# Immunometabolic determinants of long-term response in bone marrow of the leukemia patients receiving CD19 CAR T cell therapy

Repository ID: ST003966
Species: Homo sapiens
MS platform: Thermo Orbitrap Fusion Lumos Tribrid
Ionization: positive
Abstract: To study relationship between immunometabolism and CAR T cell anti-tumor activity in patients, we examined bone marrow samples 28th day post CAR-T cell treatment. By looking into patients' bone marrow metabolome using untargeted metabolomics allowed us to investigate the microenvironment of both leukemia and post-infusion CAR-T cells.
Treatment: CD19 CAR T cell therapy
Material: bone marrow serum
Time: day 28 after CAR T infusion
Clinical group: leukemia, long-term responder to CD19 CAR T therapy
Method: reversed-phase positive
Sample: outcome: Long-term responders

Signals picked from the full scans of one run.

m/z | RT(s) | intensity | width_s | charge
551.3284 | 736 | 2.6e6 | 7 | 1
355.0699 | 736 | 1.8e6 | 4 | 1
1342.9249 | 736 | 1.4e6 | 6 | 1
445.1201 | 736 | 1.2e6 | 3 | -
926.6053 | 736 | 1.1e6 | 7 | 1
703.5077 | 736 | 1.1e6 | 5 | 2
747.5307 | 736 | 1.0e6 | 4 | 2
725.5200 | 736 | 8.5e5 | 5 | -
248.0590 | 736 | 6.6e5 | 2 | -
130.1590 | 736 | 2.1e6 | 38 | -
681.9964 | 736 | 1.0e6 | 4 | -
721.5074 | 736 | 9.3e5 | 7 | -
637.4684 | 737 | 1.9e6 | 4 | 2
659.4820 | 737 | 1.7e6 | 5 | 2
429.3727 | 737 | 1.9e6 | 7 | -
726.0223 | 737 | 7.5e5 | 5 | -
615.4559 | 738 | 2.6e6 | 3 | 2
593.4421 | 738 | 2.3e6 | 3 | 2
430.3801 | 738 | 3.3e6 | 6 | 1
571.4291 | 738 | 1.7e6 | 3 | 2
579.4980 | 738 | 1.7e6 | 6 | 1
549.4160 | 739 | 2.2e6 | 3 | 2
178.2898 | 739 | 2.0e6 | 5 | -
527.4029 | 740 | 1.3e6 | 3 | 2
505.3895 | 740 | 9.3e5 | 4 | -
347.2257 | 742 | 7.8e5 | 22 | -
178.2871 | 742 | 1.6e6 | 5 | -
586.4375 | 744 | 6.6e5 | 5 | -
630.1904 | 744 | 6.7e5 | 3 | -
561.4873 | 745 | 9.6e5 | 8 | -
1248.3746 | 750 | 6.5e5 | 33 | -
623.3853 | 750 | 6.4e5 | 3 | -
762.7705 | 753 | 5.8e5 | 33 | -
538.5387 | 754 | 3.3e6 | 9 | 1
1251.3744 | 754 | 6.7e5 | 33 | -
582.5932 | 754 | 1.0e6 | 9 | 1
1298.3594 | 754 | 9.5e5 | 33 | -
1150.3218 | 754 | 6.3e5 | 30 | -
178.2885 | 755 | 2.2e6 | 2 | -
599.4647 | 756 | 1.3e6 | 12 | 1
282.2791 | 756 | 7.9e5 | 11 | -
559.5168 | 756 | 1.3e6 | 10 | 1
777.7885 | 756 | 9.8e5 | 67 | -
1250.3739 | 756 | 9.2e5 | 18 | -
355.1733 | 756 | 7.0e5 | 27 | -
778.2285 | 756 | 6.3e5 | 6 | -
757.7426 | 756 | 6.1e5 | 21 | -
1299.3580 | 756 | 6.1e5 | 29 | -
1323.3946 | 756 | 5.8e5 | 16 | 1
1223.3430 | 758 | 2.0e6 | 44 | 1
351.1415 | 758 | 6.4e5 | 22 | -
357.1895 | 758 | 6.2e5 | 23 | -
1146.3255 | 760 | 1.2e6 | 33 | -
820.8111 | 760 | 7.5e5 | 21 | -
155.1066 | 760 | 6.7e5 | 30 | -
593.4756 | 760 | 6.4e5 | 8 | -
370.3549 | 760 | 2.5e6 | 10 | -
1294.3622 | 760 | 1.4e6 | 35 | -
332.1704 | 760 | 8.2e5 | 12 | -
376.1965 | 760 | 7.1e5 | 25 | -
469.2409 | 760 | 7.1e5 | 26 | -
409.1836 | 760 | 7.0e5 | 25 | -
483.2199 | 760 | 5.9e5 | 14 | -
299.1480 | 760 | 5.8e5 | 24 | -
497.2359 | 761 | 7.3e5 | 24 | -
1147.3262 | 761 | 1.2e6 | 28 | -
579.4596 | 761 | 8.4e5 | 3 | -
283.1535 | 761 | 7.8e5 | 32 | -
492.3168 | 761 | 6.1e5 | 21 | -
575.4654 | 762 | 8.8e5 | 6 | -
647.5225 | 762 | 7.1e5 | 7 | -
800.3434 | 762 | 6.1e5 | 6 | -
1296.3616 | 763 | 1.8e6 | 39 | -
346.1860 | 763 | 7.7e5 | 19 | -
325.1260 | 763 | 7.4e5 | 24 | -
1222.3433 | 763 | 3.2e6 | 34 | -
353.1572 | 763 | 1.7e6 | 27 | -
601.4802 | 763 | 1.6e6 | 8 | 1
139.0753 | 763 | 1.5e6 | 32 | -
411.1993 | 763 | 1.4e6 | 27 | -
759.7582 | 763 | 1.2e6 | 76 | -
119.0855 | 763 | 1.1e6 | 22 | -
862.8580 | 763 | 1.0e6 | 22 | 1
383.2045 | 763 | 9.3e5 | 26 | -
153.0910 | 763 | 9.1e5 | 28 | -
460.2036 | 763 | 8.8e5 | 43 | -
603.4959 | 763 | 8.6e5 | 7 | -
890.8523 | 763 | 7.6e5 | 15 | -
177.1274 | 763 | 7.6e5 | 25 | -
439.1940 | 763 | 7.5e5 | 24 | -
579.4979 | 763 | 6.9e5 | 10 | -
591.4597 | 763 | 6.5e5 | 4 | -
799.7899 | 763 | 6.4e5 | 23 | -
381.1519 | 763 | 6.2e5 | 18 | -
481.2779 | 763 | 6.1e5 | 17 | -
495.2570 | 763 | 5.9e5 | 29 | -
932.8999 | 763 | 5.9e5 | 6 | -
472.2545 | 763 | 5.7e5 | 5 | -
1221.3447 | 764 | 2.5e6 | 33 | -
1148.3240 | 764 | 1.3e6 | 35 | 1
839.7823 | 764 | 9.9e5 | 6 | -
453.2096 | 764 | 8.3e5 | 27 | -
269.1379 | 764 | 8.1e5 | 31 | -
511.2514 | 764 | 6.9e5 | 25 | -
135.0804 | 764 | 6.6e5 | 27 | -
253.1047 | 764 | 5.9e5 | 79 | -
163.1117 | 764 | 5.9e5 | 27 | -
211.1328 | 764 | 5.7e5 | 36 | -
1297.3609 | 764 | 1.4e6 | 42 | -
481.2409 | 764 | 6.6e5 | 45 | -
178.2895 | 765 | 1.8e6 | 10 | -
1225.3400 | 765 | 7.5e5 | 29 | -
193.1223 | 765 | 6.9e5 | 30 | -
266.1386 | 765 | 1.2e6 | 32 | -
423.1993 | 765 | 8.6e5 | 16 | -
167.1066 | 765 | 7.7e5 | 31 | -
467.2252 | 765 | 6.8e5 | 25 | -
776.7852 | 766 | 1.8e6 | 68 | -
397.1835 | 766 | 1.3e6 | 29 | -
439.2305 | 766 | 1.1e6 | 32 | -
383.1677 | 766 | 9.3e5 | 26 | -
455.2255 | 766 | 9.0e5 | 26 | -
437.2148 | 766 | 8.5e5 | 27 | -
353.1942 | 766 | 7.2e5 | 30 | -
365.1570 | 766 | 6.8e5 | 25 | -
228.1960 | 766 | 6.6e5 | 31 | -
1220.3439 | 767 | 2.3e6 | 33 | -
1295.3630 | 767 | 1.7e6 | 39 | -
195.1226 | 767 | 1.3e6 | 79 | -
395.1676 | 767 | 6.9e5 | 23 | -
397.2204 | 767 | 6.8e5 | 23 | -
253.1431 | 767 | 5.8e5 | 29 | -
908.2578 | 767 | 1.9e6 | 28 | 1
834.8269 | 767 | 9.6e5 | 26 | 1
323.1467 | 768 | 1.8e6 | 41 | -
1076.3042 | 768 | 5.8e5 | 19 | -
465.2464 | 768 | 5.7e5 | 25 | -
286.1650 | 768 | 6.7e5 | 29 | -
381.1885 | 769 | 1.7e6 | 37 | -
295.1155 | 769 | 1.4e6 | 27 | -
274.1650 | 769 | 1.3e6 | 40 | -
339.1785 | 769 | 7.8e5 | 22 | -
399.1993 | 769 | 7.2e5 | 17 | -
367.2097 | 769 | 7.9e5 | 26 | -
297.1314 | 769 | 7.7e5 | 20 | -
309.1685 | 769 | 6.6e5 | 35 | -
281.1368 | 769 | 6.3e5 | 28 | -
369.2261 | 770 | 5.9e5 | 29 | -
293.1364 | 770 | 5.8e5 | 13 | -
367.1728 | 771 | 1.4e6 | 36 | -
513.2671 | 771 | 6.5e5 | 27 | -
1074.3057 | 771 | 1.4e6 | 19 | -
341.1574 | 771 | 8.0e5 | 28 | -
907.2594 | 772 | 2.4e6 | 22 | -
337.1624 | 772 | 1.2e6 | 37 | -
369.1888 | 772 | 9.2e5 | 38 | -
309.1312 | 772 | 1.2e6 | 24 | -
453.2464 | 772 | 7.2e5 | 28 | -
311.1470 | 773 | 1.4e6 | 27 | -
339.1415 | 773 | 1.0e6 | 23 | -
906.2586 | 773 | 2.5e6 | 28 | -
758.2215 | 773 | 2.3e6 | 14 | 1
782.5685 | 773 | 1.7e6 | 12 | -
1072.3077 | 773 | 1.5e6 | 18 | 1
775.5676 | 773 | 1.3e6 | 10 | -
425.2150 | 773 | 1.3e6 | 36 | -
822.5624 | 773 | 1.1e6 | 17 | -
482.3240 | 773 | 1.0e6 | 11 | -
325.1627 | 773 | 1.0e6 | 28 | -
1075.3052 | 773 | 9.3e5 | 17 | -
279.1204 | 773 | 9.2e5 | 23 | -
365.1937 | 773 | 8.7e5 | 27 | -
467.2618 | 773 | 8.3e5 | 22 | -
806.5662 | 773 | 7.6e5 | 10 | -
385.1833 | 773 | 7.2e5 | 26 | -
910.2563 | 773 | 7.0e5 | 24 | -
307.1520 | 773 | 6.7e5 | 45 | -
441.2097 | 773 | 6.7e5 | 23 | -
329.1576 | 773 | 6.7e5 | 31 | -
603.4962 | 773 | 6.5e5 | 5 | -
547.3583 | 773 | 6.0e5 | 12 | -
295.1523 | 774 | 7.9e5 | 13 | -
796.5468 | 774 | 6.2e5 | 11 | -
385.2207 | 774 | 5.8e5 | 14 | -
761.2200 | 775 | 8.1e5 | 13 | 1
327.1791 | 775 | 7.7e5 | 27 | -
425.2520 | 775 | 6.0e5 | 42 | -
820.5462 | 775 | 8.3e5 | 19 | -
423.2360 | 775 | 7.5e5 | 23 | -
399.2366 | 775 | 6.1e5 | 22 | -
800.5787 | 776 | 2.0e6 | 13 | -
351.1780 | 776 | 1.3e6 | 18 | -
525.3037 | 776 | 5.7e5 | 28 | -
138.0913 | 776 | 2.7e6 | 51 | -
178.1228 | 776 | 8.9e5 | 5 | -
118.1226 | 776 | 8.9e5 | 9 | -
483.2566 | 776 | 7.0e5 | 37 | -
441.2464 | 776 | 6.9e5 | 26 | -
202.2165 | 777 | 4.0e6 | 7 | 1
130.1590 | 777 | 2.5e6 | 11 | -
780.5517 | 777 | 1.9e6 | 12 | 1
226.9517 | 777 | 1.7e6 | 5 | -
520.3404 | 777 | 8.6e5 | 9 | -
777.2331 | 777 | 7.0e5 | 3 | -
798.5638 | 777 | 3.0e6 | 11 | 1
759.5725 | 777 | 2.9e6 | 13 | 1
784.5843 | 777 | 2.2e6 | 14 | 1
518.3220 | 777 | 2.1e6 | 6 | -
145.1699 | 777 | 2.0e6 | 12 | -
546.3546 | 777 | 1.8e6 | 11 | -
220.1333 | 777 | 1.5e6 | 10 | -
186.2217 | 777 | 1.5e6 | 6 | -
222.1491 | 777 | 1.4e6 | 4 | -
525.3745 | 777 | 1.2e6 | 12 | -
173.2012 | 777 | 1.2e6 | 7 | -
308.1858 | 777 | 1.1e6 | 4 | -
123.0997 | 777 | 9.4e5 | 6 | -
158.9640 | 777 | 9.0e5 | 6 | -
213.1132 | 777 | 8.7e5 | 6 | -
204.1383 | 777 | 7.7e5 | 3 | -
783.5723 | 777 | 6.7e5 | 17 | -
356.1680 | 777 | 6.3e5 | 5 | -
156.1383 | 777 | 6.1e5 | 6 | -
523.3591 | 777 | 5.7e5 | 8 | -
180.1020 | 778 | 3.2e6 | 2 | -
250.1438 | 778 | 3.2e6 | 2 | -
234.1490 | 778 | 2.8e6 | 2 | -
490.2797 | 778 | 2.2e6 | 2 | -
165.1135 | 778 | 2.1e6 | 6 | -
272.1495 | 778 | 1.3e6 | 25 | -
230.1398 | 778 | 1.0e6 | 3 | -
824.5785 | 778 | 1.0e6 | 14 | 1
208.1332 | 778 | 9.1e5 | 3 | -
278.1751 | 778 | 6.4e5 | 2 | -
360.8753 | 779 | 3.4e6 | 2 | -
131.5325 | 779 | 2.8e6 | 2 | -
120.0255 | 779 | 2.9e6 | 3 | -
633.7684 | 779 | 2.5e6 | 5 | -
631.7715 | 780 | 4.9e6 | 6 | -
630.7734 | 780 | 4.4e6 | 5 | -
740.6729 | 780 | 4.1e6 | 3 | -
187.9809 | 780 | 4.1e6 | 4 | -
415.8174 | 780 | 4.0e6 | 7 | -
483.8407 | 780 | 3.8e6 | 6 | -
663.6771 | 780 | 3.8e6 | 6 | -
336.9085 | 780 | 3.6e6 | 5 | -
181.0147 | 780 | 3.2e6 | 5 | -
482.8431 | 780 | 3.2e6 | 6 | -
109.5153 | 780 | 3.0e6 | 7 | -
738.6757 | 780 | 3.0e6 | 5 | -
101.9645 | 780 | 2.8e6 | 4 | -
462.8297 | 780 | 2.7e6 | 3 | -
226.0123 | 780 | 2.7e6 | 3 | -
182.0224 | 780 | 2.6e6 | 4 | -
484.8386 | 780 | 2.4e6 | 5 | -
112.5162 | 780 | 2.3e6 | 5 | -
119.9752 | 780 | 2.2e6 | 5 | -
712.6759 | 780 | 2.1e6 | 6 | -
202.9960 | 780 | 2.0e6 | 2 | -
298.8805 | 780 | 2.0e6 | 5 | -
178.2868 | 780 | 2.0e6 | 9 | -
250.8627 | 780 | 1.8e6 | 3 | -
146.9546 | 780 | 1.5e6 | 5 | -
199.0011 | 780 | 1.3e6 | 5 | -
304.9216 | 780 | 1.3e6 | 6 | -
370.7990 | 780 | 1.2e6 | 4 | -
590.7448 | 780 | 5.1e6 | 5 | -
564.7461 | 780 | 5.0e6 | 6 | 1
138.9801 | 780 | 5.0e6 | 5 | -
442.8139 | 780 | 4.8e6 | 6 | -
563.7480 | 780 | 4.6e6 | 6 | -
372.7943 | 780 | 4.3e6 | 3 | -
443.8124 | 780 | 4.2e6 | 5 | -
133.9746 | 780 | 3.9e6 | 4 | -
126.9674 | 780 | 3.8e6 | 4 | -
739.6739 | 780 | 3.7e6 | 3 | -
306.9171 | 780 | 3.4e6 | 5 | -
251.8605 | 780 | 3.4e6 | 6 | -
416.8156 | 780 | 3.0e6 | 7 | -
411.8256 | 780 | 3.0e6 | 5 | -
592.7414 | 780 | 2.8e6 | 3 | -
119.9571 | 780 | 2.7e6 | 5 | -
560.7540 | 780 | 2.6e6 | 6 | -
106.5201 | 780 | 2.5e6 | 5 | -
264.8926 | 780 | 2.4e6 | 5 | -
270.8693 | 780 | 2.3e6 | 2 | -
711.6791 | 780 | 2.3e6 | 5 | -
305.9195 | 780 | 2.2e6 | 7 | -
265.8905 | 780 | 2.2e6 | 3 | -
146.9884 | 780 | 2.2e6 | 3 | -
185.9964 | 780 | 1.9e6 | 6 | -
313.8922 | 780 | 1.9e6 | 3 | -
149.9518 | 780 | 1.9e6 | 3 | -
126.9700 | 780 | 1.8e6 | 6 | -
373.7923 | 780 | 1.8e6 | 8 | -
102.9542 | 780 | 1.8e6 | 4 | -
514.7480 | 780 | 1.7e6 | 6 | -
263.8950 | 780 | 1.7e6 | 6 | -
128.9629 | 780 | 1.7e6 | 3 | -
125.9622 | 781 | 4.6e6 | 5 | -
132.5312 | 781 | 4.1e6 | 7 | -
481.8447 | 781 | 3.7e6 | 6 | -
589.7467 | 781 | 3.2e6 | 5 | -
371.7967 | 781 | 3.1e6 | 6 | -
124.9643 | 781 | 2.6e6 | 5 | -
118.0281 | 781 | 2.4e6 | 5 | -
812.6059 | 781 | 1.8e6 | 6 | -
135.9702 | 781 | 1.4e6 | 5 | -
113.5183 | 781 | 5.1e6 | 4 | -
112.5179 | 781 | 4.8e6 | 7 | -
516.7445 | 781 | 4.2e6 | 6 | -
134.9725 | 781 | 4.1e6 | 7 | -
632.7699 | 781 | 3.8e6 | 6 | -
591.7426 | 781 | 3.6e6 | 5 | -
439.8202 | 781 | 3.2e6 | 5 | -
156.9806 | 781 | 2.5e6 | 5 | -
107.0190 | 781 | 2.2e6 | 5 | -
556.7729 | 781 | 2.1e6 | 6 | -
813.6032 | 781 | 2.0e6 | 6 | -
558.7688 | 781 | 1.7e6 | 4 | -
118.9775 | 781 | 1.7e6 | 3 | -
253.8559 | 781 | 1.5e6 | 4 | -
269.8714 | 781 | 1.4e6 | 2 | -
374.7901 | 781 | 1.3e6 | 7 | -
252.8582 | 782 | 3.8e6 | 6 | -
184.0017 | 782 | 3.4e6 | 5 | -
515.7464 | 782 | 3.2e6 | 6 | -
337.9072 | 782 | 2.8e6 | 7 | -
557.7707 | 782 | 2.7e6 | 5 | -
417.8139 | 782 | 2.2e6 | 7 | -
152.0706 | 782 | 2.1e6 | 9 | -
208.0208 | 782 | 2.1e6 | 5 | -
103.9297 | 782 | 8.7e5 | 6 | -
386.8241 | 783 | 2.0e6 | 6 | -
127.9653 | 783 | 1.4e6 | 8 | -
119.0259 | 783 | 1.3e6 | 4 | -
118.5270 | 783 | 1.1e6 | 6 | -
100.0157 | 783 | 4.3e6 | 5 | -
100.0172 | 783 | 2.1e6 | 5 | -
194.1177 | 783 | 1.0e6 | 8 | -
100.5156 | 783 | 8.3e5 | 6 | -
407.2403 | 784 | 1.8e6 | 4 | -
342.8697 | 784 | 1.3e6 | 8 | -
178.2898 | 784 | 3.4e6 | 7 | -
149.0961 | 785 | 2.6e6 | 4 | -
307.9151 | 785 | 2.3e6 | 8 | -
258.9373 | 785 | 1.2e6 | 4 | -
123.0403 | 785 | 2.0e6 | 9 | -
311.6617 | 785 | 1.9e6 | 8 | 2
299.9641 | 785 | 1.7e6 | 5 | -
102.0337 | 786 | 5.2e6 | 2 | -
151.0352 | 786 | 2.9e6 | 6 | -
409.0751 | 786 | 1.7e6 | 4 | 2
318.1910 | 786 | 1.1e6 | 4 | -
273.9170 | 786 | 2.2e6 | 4 | -
403.0585 | 786 | 1.8e6 | 6 | -
292.9255 | 786 | 1.6e6 | 3 | -
423.8433 | 786 | 1.5e6 | 4 | -
315.9414 | 786 | 1.4e6 | 5 | -
423.5726 | 786 | 1.2e6 | 5 | 2
419.2393 | 786 | 8.9e5 | 5 | -
327.5959 | 787 | 3.1e6 | 6 | -
348.1091 | 787 | 3.0e6 | 6 | -
402.0602 | 787 | 2.2e6 | 3 | 2
318.6588 | 787 | 1.6e6 | 8 | 2
290.1408 | 787 | 1.4e6 | 6 | 2
123.0804 | 787 | 1.2e6 | 23 | -
277.6326 | 787 | 1.2e6 | 3 | -
299.6450 | 787 | 9.0e5 | 6 | -
330.9165 | 787 | 8.3e5 | 4 | -
154.0049 | 787 | 8.3e5 | 3 | -
423.0732 | 787 | 8.2e5 | 7 | -
702.1861 | 788 | 5.0e6 | 7 | 1
339.6219 | 788 | 4.2e6 | 5 | -
701.1881 | 788 | 4.0e6 | 6 | -
328.5940 | 788 | 3.7e6 | 7 | 2
328.0954 | 788 | 3.0e6 | 7 | -
784.5843 | 788 | 2.3e6 | 13 | -
627.2234 | 788 | 2.1e6 | 5 | -
393.0744 | 788 | 1.9e6 | 6 | -
626.7235 | 788 | 1.5e6 | 5 | -
388.5616 | 788 | 1.1e6 | 6 | -
157.9847 | 788 | 7.5e5 | 4 | -
121.9662 | 788 | 5.8e5 | 6 | -
319.1087 | 788 | 1.9e6 | 4 | 2
139.0179 | 788 | 1.9e6 | 11 | -
403.4826 | 788 | 1.6e6 | 3 | -
355.0562 | 788 | 1.4e6 | 9 | -
538.8142 | 788 | 1.3e6 | 6 | -
683.2157 | 788 | 1.2e6 | 3 | -
284.9109 | 788 | 1.1e6 | 7 | -
756.5526 | 788 | 1.0e6 | 10 | -
617.7387 | 788 | 8.5e5 | 3 | -
394.0728 | 788 | 8.4e5 | 4 | -
224.9885 | 788 | 8.4e5 | 6 | -
102.5355 | 788 | 6.4e5 | 6 | -
276.6333 | 789 | 2.1e6 | 10 | -
339.1227 | 789 | 1.9e6 | 4 | -
316.0254 | 789 | 1.5e6 | 7 | -
395.2202 | 789 | 1.1e6 | 6 | -
